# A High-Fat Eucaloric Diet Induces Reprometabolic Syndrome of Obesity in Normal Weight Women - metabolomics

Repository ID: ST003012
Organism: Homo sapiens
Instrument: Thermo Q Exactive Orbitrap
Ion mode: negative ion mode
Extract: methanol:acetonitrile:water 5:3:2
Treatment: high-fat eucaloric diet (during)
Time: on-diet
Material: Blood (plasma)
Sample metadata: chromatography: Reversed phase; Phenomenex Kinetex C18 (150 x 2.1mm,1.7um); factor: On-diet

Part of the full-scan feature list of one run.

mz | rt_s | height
287.044 | 105 | 1.5e5
541.266 | 105 | 1.0e5
116.049 | 105 | 7.2e4
321.148 | 105 | 5.9e4
256.156 | 105 | 5.1e4
303.163 | 105 | 4.9e4
79.956 | 105 | 3.7e4
265.057 | 105 | 3.5e4
223.097 | 105 | 3.3e4
297.135 | 105 | 3.2e4
257.140 | 105 | 2.7e4
107.024 | 105 | 3.2e5
125.034 | 105 | 2.5e5
121.039 | 105 | 2.0e5
163.062 | 105 | 2.0e5
311.666 | 105 | 1.8e5
140.045 | 105 | 1.7e5
227.129 | 105 | 1.7e5
108.019 | 105 | 1.6e5
263.628 | 105 | 1.4e5
385.170 | 105 | 1.4e5
127.050 | 105 | 1.3e5
152.046 | 105 | 1.3e5
93.008 | 105 | 1.2e5
164.046 | 105 | 1.2e5
175.062 | 105 | 1.2e5
119.024 | 105 | 1.1e5
138.030 | 105 | 1.0e5
166.061 | 105 | 9.9e4
154.061 | 105 | 9.8e4
98.035 | 105 | 9.7e4
247.137 | 105 | 9.5e4
143.045 | 105 | 9.0e4
155.045 | 105 | 8.2e4
183.102 | 105 | 8.1e4
150.030 | 105 | 7.5e4
141.029 | 105 | 7.1e4
65.997 | 105 | 6.4e4
225.113 | 105 | 5.9e4
135.030 | 105 | 5.6e4
94.028 | 105 | 5.6e4
113.071 | 105 | 5.2e4
137.046 | 105 | 5.2e4
111.055 | 105 | 5.2e4
187.062 | 105 | 5.0e4
151.061 | 105 | 5.0e4
84.019 | 105 | 4.9e4
185.074 | 105 | 4.6e4
81.044 | 105 | 4.6e4
243.124 | 105 | 4.4e4
205.073 | 105 | 4.3e4
191.057 | 105 | 4.0e4
155.107 | 105 | 4.0e4
135.019 | 105 | 4.0e4
194.057 | 105 | 3.9e4
96.019 | 105 | 3.8e4
176.046 | 105 | 3.8e4
237.080 | 105 | 3.6e4
150.889 | 105 | 3.6e4
170.056 | 105 | 3.5e4
94.003 | 105 | 3.5e4
169.061 | 105 | 3.5e4
168.041 | 105 | 3.4e4
124.039 | 105 | 3.4e4
90.008 | 105 | 3.4e4
94.040 | 105 | 3.4e4
182.056 | 105 | 3.4e4
253.075 | 105 | 3.3e4
126.018 | 105 | 3.3e4
168.077 | 105 | 3.2e4
126.055 | 105 | 3.1e4
153.066 | 105 | 3.0e4
160.917 | 105 | 2.9e4
153.030 | 105 | 2.9e4
128.045 | 105 | 2.9e4
112.003 | 105 | 2.9e4
165.040 | 105 | 2.9e4
196.072 | 105 | 2.8e4
156.040 | 105 | 2.8e4
139.061 | 105 | 2.7e4
149.035 | 105 | 2.7e4
167.057 | 105 | 2.7e4
85.039 | 105 | 2.4e4
237.871 | 105 | 2.2e4
98.043 | 105 | 2.2e4
167.045 | 105 | 2.1e4
171.047 | 106 | 2.7e5
383.154 | 106 | 1.5e5
150.055 | 106 | 1.1e5
235.064 | 106 | 9.0e4
511.256 | 106 | 7.7e4
257.013 | 106 | 7.3e4
174.954 | 106 | 7.3e4
104.024 | 106 | 6.9e4
225.023 | 106 | 6.3e4
269.013 | 106 | 4.8e4
120.019 | 106 | 4.5e4
66.008 | 106 | 3.1e4
79.029 | 106 | 2.5e4
204.066 | 106 | 2.3e4
228.160 | 106 | 1.6e5
261.153 | 106 | 9.9e4
237.023 | 106 | 9.8e4
237.113 | 106 | 5.7e4
305.179 | 106 | 5.7e4
237.062 | 106 | 5.4e4
231.033 | 106 | 4.9e4
239.129 | 106 | 4.6e4
269.140 | 106 | 3.9e4
117.045 | 106 | 2.7e4
134.972 | 106 | 2.7e5
138.909 | 106 | 1.3e5
240.945 | 106 | 1.2e5
100.984 | 106 | 1.2e5
206.898 | 106 | 9.8e4
176.983 | 106 | 8.7e4
239.038 | 106 | 8.1e4
101.932 | 106 | 7.3e4
184.949 | 106 | 6.6e4
255.033 | 106 | 6.4e4
145.923 | 106 | 6.3e4
209.118 | 106 | 6.0e4
125.071 | 106 | 4.6e4
281.140 | 106 | 4.1e4
158.938 | 106 | 3.7e4
156.954 | 106 | 2.9e4
413.201 | 107 | 2.9e5
99.924 | 107 | 2.7e5
195.905 | 107 | 1.6e5
156.920 | 107 | 1.5e5
186.055 | 107 | 1.5e5
95.979 | 107 | 1.3e5
173.957 | 107 | 1.2e5
319.192 | 107 | 1.0e5
103.039 | 107 | 9.4e4
251.038 | 107 | 8.7e4
96.976 | 107 | 8.7e4
299.063 | 107 | 8.5e4
141.985 | 107 | 7.6e4
371.190 | 107 | 7.5e4
142.982 | 107 | 6.5e4
505.208 | 107 | 6.2e4
165.128 | 107 | 5.7e4
116.961 | 107 | 5.1e4
201.113 | 107 | 5.0e4
235.046 | 107 | 4.8e4
197.118 | 107 | 4.5e4
253.057 | 107 | 4.4e4
163.967 | 107 | 4.4e4
411.186 | 107 | 4.2e4
301.078 | 107 | 3.6e4
232.979 | 107 | 3.1e4
283.155 | 107 | 3.0e4
83.032 | 107 | 3.0e4
161.913 | 107 | 2.8e4
164.964 | 107 | 2.7e4
107.037 | 107 | 2.7e4
130.050 | 107 | 2.5e4
84.021 | 107 | 2.4e4
199.133 | 107 | 2.5e5
155.143 | 107 | 1.2e5
275.169 | 107 | 9.1e4
255.631 | 107 | 8.3e4
283.192 | 107 | 7.2e4
243.160 | 107 | 6.8e4
351.218 | 107 | 5.7e4
183.138 | 107 | 5.2e4
211.134 | 107 | 4.1e4
197.154 | 107 | 3.9e4
254.961 | 107 | 2.7e4
150.066 | 107 | 1.7e5
213.025 | 107 | 1.4e5
651.316 | 107 | 6.3e4
177.078 | 107 | 6.2e4
189.078 | 107 | 5.7e4
333.211 | 107 | 4.6e4
257.176 | 107 | 4.4e4
174.886 | 107 | 4.0e4
202.073 | 107 | 3.7e4
161.082 | 107 | 3.3e4
198.078 | 107 | 3.2e4
190.073 | 107 | 3.1e4
253.145 | 107 | 2.6e4
142.040 | 107 | 2.6e4
112.988 | 107 | 2.2e4
595.290 | 108 | 2.8e5
215.165 | 108 | 1.4e5
297.141 | 108 | 9.0e4
514.674 | 108 | 5.3e4
249.098 | 108 | 4.4e4
152.938 | 108 | 4.2e4
465.227 | 108 | 4.0e4
90.026 | 108 | 3.4e4
172.062 | 108 | 3.1e4
76.968 | 108 | 1.7e5
213.149 | 108 | 1.6e5
154.946 | 108 | 1.3e5
282.208 | 108 | 1.1e5
399.222 | 108 | 1.0e5
159.084 | 108 | 8.6e4
